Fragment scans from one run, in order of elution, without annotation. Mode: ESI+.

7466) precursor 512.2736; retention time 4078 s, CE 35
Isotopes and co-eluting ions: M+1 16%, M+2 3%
502.708 <20>; 494.529 <100>; 493.763 <83>; 489.675 <29>; 484.255 <34>;
473.779 <37>; 471.041 <23>; 467.877 <63>; 454.554 <32>; 436.449 <29>;
430.169 <23>; 395.470 <21>; 382.138 <52>; 325.042 <43>; 257.312 <26>;
246.138 <29>; 216.869 <26>

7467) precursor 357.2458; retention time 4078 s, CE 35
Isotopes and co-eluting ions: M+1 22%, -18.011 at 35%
348.357 <3>; 339.155 <100>; 315.958 <10>; 263.184 <6>

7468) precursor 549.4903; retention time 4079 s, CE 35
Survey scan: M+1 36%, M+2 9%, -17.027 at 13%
531.305 <97>; 529.004 <14>; 526.782 <15>; 520.988 <100>; 507.878 <21>;
503.134 <26>; 501.274 <14>; 499.954 <16>; 469.821 <22>; 460.656 <19>;
453.387 <35>; 451.165 <15>; 441.072 <13>; 370.240 <17>; 346.184 <24>;
336.861 <18>; 313.272 <46>; 309.368 <26>; 282.352 <12>; 254.892 <28>;
196.929 <14>; 178.814 <10>

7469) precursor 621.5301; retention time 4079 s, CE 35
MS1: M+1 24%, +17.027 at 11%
619.477 <37>; 615.186 <26>; 609.801 <100>; 607.445 <23>; 604.486 <32>;
603.492 <66>; 586.302 <38>; 580.401 <29>; 563.525 <23>; 559.792 <26>;
558.232 <29>; 521.758 <26>; 493.250 <40>; 476.148 <23>; 475.400 <35>;
449.414 <35>; 428.166 <23>; 400.943 <26>; 371.271 <29>; 365.405 <25>;
313.221 <87>; 312.143 <26>; 308.939 <67>; 249.230 <33>

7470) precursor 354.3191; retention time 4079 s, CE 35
337.090 <4>; 336.375 <35>; 330.982 <58>; 326.394 <100>; 313.345 <82>;
312.680 <20>; 295.121 <5>

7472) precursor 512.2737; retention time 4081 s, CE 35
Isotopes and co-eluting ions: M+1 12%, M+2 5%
503.285 <15>; 502.521 <63>; 495.191 <24>; 494.313 <100>; 489.561 <19>;
477.557 <28>; 474.418 <42>; 466.444 <20>; 454.074 <19>; 449.200 <32>;
432.299 <30>; 368.427 <26>; 355.205 <17>; 316.998 <20>; 207.047 <15>;
203.868 <21>

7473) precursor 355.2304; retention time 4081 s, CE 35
337.261 <100>; 332.289 <4>; 331.685 <13>; 331.019 <13>; 327.371 <30>;
319.043 <5>; 314.008 <91>; 313.338 <40>

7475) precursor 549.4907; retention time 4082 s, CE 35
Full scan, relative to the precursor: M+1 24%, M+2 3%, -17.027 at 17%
540.826 <12>; 532.102 <8>; 531.370 <100>; 528.653 <21>; 521.655 <13>;
520.151 <11>; 519.013 <24>; 513.388 <9>; 508.692 <8>; 504.556 <13>;
428.263 <12>; 371.116 <8>; 369.195 <9>; 313.205 <43>; 282.960 <11>;
255.038 <38>; 239.214 <15>; 218.990 <10>; 196.806 <9>

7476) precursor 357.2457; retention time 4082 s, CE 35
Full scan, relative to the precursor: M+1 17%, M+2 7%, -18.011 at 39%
339.347 <100>; 338.721 <48>; 328.368 <4>; 321.263 <7>; 315.819 <26>;
245.057 <6>

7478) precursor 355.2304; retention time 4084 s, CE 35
337.159 <100>; 331.824 <24>; 330.949 <13>; 327.380 <22>; 326.386 <54>;
313.963 <64>; 313.361 <34>

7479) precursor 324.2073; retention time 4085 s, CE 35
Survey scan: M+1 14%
307.207 <8>; 269.226 <40>; 268.157 <100>

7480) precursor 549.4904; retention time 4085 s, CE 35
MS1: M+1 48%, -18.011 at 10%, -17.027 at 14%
539.074 <36>; 535.599 <14>; 534.876 <25>; 533.719 <38>; 532.520 <31>;
531.628 <50>; 530.621 <36>; 526.578 <33>; 506.570 <22>; 504.292 <34>;
503.456 <13>; 499.847 <21>; 493.372 <27>; 489.154 <35>; 476.477 <12>;
463.079 <10>; 451.416 <12>; 417.301 <17>; 369.690 <17>; 339.411 <17>;
313.278 <100>; 311.691 <13>; 309.340 <19>; 295.248 <13>; 277.224 <18>;
267.195 <14>; 252.062 <12>; 237.213 <12>; 235.825 <9>

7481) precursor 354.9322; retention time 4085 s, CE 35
337.339 <47>; 336.389 <23>; 331.978 <11>; 331.084 <48>; 327.396 <19>;
319.304 <5>; 313.888 <73>; 313.242 <100>; 296.823 <5>; 267.162 <4>

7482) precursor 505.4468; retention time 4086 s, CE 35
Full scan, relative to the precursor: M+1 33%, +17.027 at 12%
487.664 <100>; 485.319 <85>; 484.334 <14>; 462.882 <25>; 459.219 <58>;
451.122 <23>; 429.287 <37>; 424.312 <15>; 415.104 <12>; 389.271 <18>;
371.233 <91>; 341.412 <20>; 313.304 <98>; 310.355 <23>; 306.186 <17>;
303.254 <30>; 254.739 <15>; 252.889 <22>; 193.029 <14>

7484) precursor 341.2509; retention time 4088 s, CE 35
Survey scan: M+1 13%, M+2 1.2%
323.307 <100>; 247.310 <5>; 160.999 <4>; 135.079 <3>; 121.019 <4>

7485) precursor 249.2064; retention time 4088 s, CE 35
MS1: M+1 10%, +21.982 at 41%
231.164 <31>; 221.043 <5>; 208.165 <6>; 202.987 <3>; 174.855 <6>;
172.997 <100>; 161.201 <5>; 116.961 <9>; 114.861 <43>; 101.003 <5>

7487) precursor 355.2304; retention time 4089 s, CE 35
337.366 <82>; 332.324 <8>; 331.359 <33>; 330.678 <4>; 327.298 <26>;
326.391 <60>; 313.938 <100>; 313.135 <26>; 267.031 <4>

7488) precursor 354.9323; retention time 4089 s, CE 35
346.414 <3>; 337.347 <63>; 336.379 <37>; 334.856 <3>; 331.863 <12>;
331.121 <56>; 327.390 <26>; 326.343 <97>; 319.276 <7>; 318.659 <3>;
314.002 <72>; 313.247 <100>; 295.149 <8>

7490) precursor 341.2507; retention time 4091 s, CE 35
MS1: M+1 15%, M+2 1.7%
323.261 <100>; 135.125 <4>; 121.074 <4>

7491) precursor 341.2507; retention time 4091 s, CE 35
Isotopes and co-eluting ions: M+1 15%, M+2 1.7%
325.354 <100>

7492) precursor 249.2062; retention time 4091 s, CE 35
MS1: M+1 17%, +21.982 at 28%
231.086 <18>; 208.015 <6>; 207.212 <4>; 174.858 <9>; 172.996 <100>;
116.984 <7>; 114.940 <34>

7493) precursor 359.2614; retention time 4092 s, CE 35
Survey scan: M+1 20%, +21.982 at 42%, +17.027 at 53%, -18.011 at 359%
349.789 <10>; 342.409 <8>; 339.342 <11>; 337.887 <16>; 331.337 <10>;
329.242 <13>; 323.357 <100>; 316.203 <8>; 314.328 <22>; 313.352 <32>;
311.138 <10>; 310.187 <18>; 300.315 <10>; 296.184 <86>; 275.901 <24>;
265.228 <24>; 255.113 <24>; 253.178 <7>; 246.928 <13>; 217.926 <7>;
206.140 <8>; 197.126 <10>; 189.224 <9>; 174.930 <6>; 165.032 <10>;
121.009 <15>

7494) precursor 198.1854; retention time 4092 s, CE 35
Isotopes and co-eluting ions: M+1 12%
181.145 <13>; 180.123 <26>; 177.227 <5>; 163.142 <17>; 156.961 <14>;
156.100 <8>; 138.919 <4>; 137.927 <5>; 135.115 <21>; 128.035 <26>;
125.125 <14>; 124.118 <7>; 121.067 <50>; 113.990 <16>; 111.004 <22>;
109.014 <13>; 107.033 <43>; 105.022 <4>; 99.903 <36>; 99.010 <5>;
96.975 <79>; 94.950 <50>; 92.978 <33>; 86.009 <20>; 85.015 <9>;
82.876 <100>; 80.908 <42>; 78.888 <18>; 71.986 <21>; 70.932 <8>;
68.948 <41>; 66.897 <14>

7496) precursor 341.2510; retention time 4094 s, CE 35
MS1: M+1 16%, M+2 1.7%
323.302 <100>; 247.185 <5>; 135.060 <4>; 120.967 <4>

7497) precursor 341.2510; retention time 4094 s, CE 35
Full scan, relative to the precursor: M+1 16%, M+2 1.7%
325.320 <100>; 324.663 <18>; 314.391 <9>; 307.346 <5>

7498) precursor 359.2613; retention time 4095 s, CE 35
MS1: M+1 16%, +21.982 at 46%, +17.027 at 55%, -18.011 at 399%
341.356 <100>; 340.666 <69>; 323.254 <14>; 317.995 <8>; 314.392 <4>;
297.106 <3>

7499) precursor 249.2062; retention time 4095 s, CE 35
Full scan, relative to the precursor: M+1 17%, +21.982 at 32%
231.124 <27>; 228.247 <13>; 221.220 <7>; 208.126 <4>; 207.125 <4>;
175.028 <9>; 172.922 <100>; 133.066 <5>; 116.918 <11>; 114.925 <35>;
100.973 <8>; 97.069 <5>

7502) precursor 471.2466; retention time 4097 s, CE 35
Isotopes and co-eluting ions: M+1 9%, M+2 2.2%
453.483 <8>; 452.881 <8>; 448.026 <13>; 447.304 <15>; 430.035 <100>;
384.232 <6>; 247.719 <6>; 217.930 <53>; 176.930 <13>

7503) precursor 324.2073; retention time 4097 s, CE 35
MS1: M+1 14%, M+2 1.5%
268.195 <100>; 212.153 <4>

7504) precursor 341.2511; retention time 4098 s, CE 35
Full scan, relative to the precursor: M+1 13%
325.290 <100>; 307.264 <3>

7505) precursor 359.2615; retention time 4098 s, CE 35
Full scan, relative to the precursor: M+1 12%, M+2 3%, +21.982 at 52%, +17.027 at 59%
350.110 <3>; 341.376 <100>; 323.317 <14>; 313.347 <5>; 310.174 <4>;
274.889 <4>

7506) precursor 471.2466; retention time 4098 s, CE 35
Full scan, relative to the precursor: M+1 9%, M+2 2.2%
462.494 <12>; 456.958 <4>; 455.388 <17>; 454.480 <18>; 453.366 <28>;
448.530 <16>; 443.990 <6>; 437.077 <8>; 435.304 <4>; 431.026 <100>;
428.837 <6>; 425.716 <3>; 414.673 <4>; 409.221 <13>; 398.428 <4>;
389.445 <5>; 384.829 <15>; 382.168 <15>; 355.349 <8>; 354.227 <19>;
339.045 <6>; 218.972 <15>; 217.860 <13>; 178.128 <6>

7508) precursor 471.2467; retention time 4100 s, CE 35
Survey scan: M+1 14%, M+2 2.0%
453.213 <7>; 447.863 <14>; 446.977 <15>; 430.121 <100>; 424.779 <8>;
217.984 <46>; 176.871 <10>

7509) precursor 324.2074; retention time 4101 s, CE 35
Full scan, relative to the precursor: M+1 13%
268.160 <100>; 212.118 <3>

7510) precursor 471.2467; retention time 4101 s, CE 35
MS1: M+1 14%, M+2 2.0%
463.094 <6>; 455.896 <12>; 454.814 <29>; 453.461 <17>; 448.078 <22>;
444.334 <7>; 440.272 <9>; 431.180 <100>; 429.720 <8>; 428.768 <20>;
427.807 <19>; 423.361 <14>; 418.454 <14>; 398.023 <5>; 390.188 <7>;
343.259 <8>; 301.222 <7>; 298.122 <4>; 290.253 <5>; 247.794 <12>;
246.028 <9>; 242.156 <7>; 223.237 <7>; 219.076 <43>; 218.078 <54>;
205.855 <6>; 195.128 <10>

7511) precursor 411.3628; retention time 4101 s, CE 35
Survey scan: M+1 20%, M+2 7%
392.807 <100>; 390.462 <14>; 388.667 <24>; 383.174 <17>; 370.277 <15>;
367.213 <11>; 365.377 <35>; 353.161 <29>; 350.092 <12>; 347.372 <10>;
339.346 <9>; 337.684 <18>; 325.267 <14>; 310.727 <9>; 309.297 <11>;
293.339 <9>; 285.264 <13>; 284.346 <9>; 277.194 <21>; 261.290 <10>;
241.147 <12>; 239.267 <17>; 228.251 <9>; 221.179 <10>; 210.941 <20>;
203.075 <9>; 200.955 <26>; 193.189 <10>; 180.903 <12>; 178.929 <15>;
176.964 <12>; 173.190 <46>; 165.192 <9>; 157.068 <46>; 147.070 <12>;
133.117 <8>

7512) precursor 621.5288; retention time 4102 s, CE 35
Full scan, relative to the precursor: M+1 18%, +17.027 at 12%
617.459 <47>; 604.320 <31>; 603.054 <31>; 599.152 <55>; 598.182 <23>;
593.730 <28>; 591.609 <100>; 585.520 <28>; 575.185 <45>; 563.534 <36>;
539.274 <28>; 521.286 <28>; 491.303 <45>; 465.919 <48>; 312.665 <34>;
310.103 <34>

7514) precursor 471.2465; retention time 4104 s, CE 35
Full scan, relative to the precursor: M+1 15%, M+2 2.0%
447.982 <9>; 447.245 <7>; 430.161 <100>; 355.092 <4>; 275.752 <4>;
217.950 <56>; 176.970 <9>

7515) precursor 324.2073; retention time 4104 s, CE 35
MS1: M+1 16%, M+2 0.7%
268.181 <100>; 212.140 <4>

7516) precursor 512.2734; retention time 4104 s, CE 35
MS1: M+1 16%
503.810 <68>; 495.197 <19>; 494.197 <100>; 493.515 <64>; 488.366 <60>;
483.077 <35>; 476.827 <50>; 475.234 <52>; 469.260 <21>; 458.972 <36>;
456.805 <65>; 448.544 <44>; 423.962 <49>; 379.823 <51>; 310.273 <21>;
246.282 <36>; 237.127 <55>; 227.275 <37>; 223.114 <34>

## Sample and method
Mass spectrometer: LTQ-FT (Thermo Fisher Scientific)
Run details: blank or medium control
Title: LC-MS analysis of parsley
